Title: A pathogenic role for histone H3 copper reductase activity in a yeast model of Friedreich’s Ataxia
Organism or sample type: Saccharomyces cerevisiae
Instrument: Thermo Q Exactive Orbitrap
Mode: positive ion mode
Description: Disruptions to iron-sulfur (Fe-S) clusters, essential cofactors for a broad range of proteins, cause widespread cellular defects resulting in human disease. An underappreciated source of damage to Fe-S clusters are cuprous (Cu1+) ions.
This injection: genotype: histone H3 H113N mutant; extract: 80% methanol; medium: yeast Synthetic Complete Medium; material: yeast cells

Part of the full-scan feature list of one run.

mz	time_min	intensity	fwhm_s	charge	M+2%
105.074	13.83	2.9e4	192	-	-
135.102	13.83	2.7e4	195	-	-
234.134	13.83	2.0e4	170	-	-
213.132	13.83	1.3e4	93	-	-
167.093	13.89	1.6e5	235	-	-
114.067	13.89	2.5e4	189	-	-
348.071	13.89	1.9e4	119	-	-
380.170	13.89	1.0e4	20	-	-
144.048	13.94	4.4e5	14	1	-
212.059	13.94	1.3e5	24	-	-
316.162	13.94	1.8e4	80	-	-
226.108	13.94	1.3e4	34	-	-
325.143	13.94	1.3e4	37	-	-
244.118	13.94	1.2e4	27	-	-
275.091	14.00	3.5e4	106	-	-
212.122	14.00	2.7e4	50	-	-
147.107	14.00	2.3e4	83	-	-
393.069	14.00	1.5e4	47	-	-
152.054	14.00	1.1e4	30	-	-
331.077	14.06	2.2e4	164	-	-
113.060	14.06	2.0e4	177	-	-
147.108	14.06	1.9e4	70	-	-
188.092	14.06	1.9e4	129	-	-
497.981	14.06	1.7e4	37	-	-
157.029	14.06	1.4e4	131	-	-
198.113	14.06	1.3e4	134	-	-
116.071	14.11	9.8e5	40	-	-
300.195	14.11	1.2e5	169	-	-
212.014	14.11	9.0e4	27	-	-
212.136	14.11	6.4e4	46	-	-
99.056	14.11	2.8e4	198	-	-
147.088	14.11	1.5e4	27	-	-
244.033	14.11	1.4e4	56	-	-
174.128	14.11	1.2e4	34	-	-
168.113	14.11	1.2e4	40	-	-
330.202	14.11	1.1e4	33	-	-
142.123	14.11	1.1e4	34	-	-
212.061	14.17	1.5e5	107	-	-
220.118	14.17	1.2e4	56	-	-
201.160	14.17	1.2e4	40	-	-
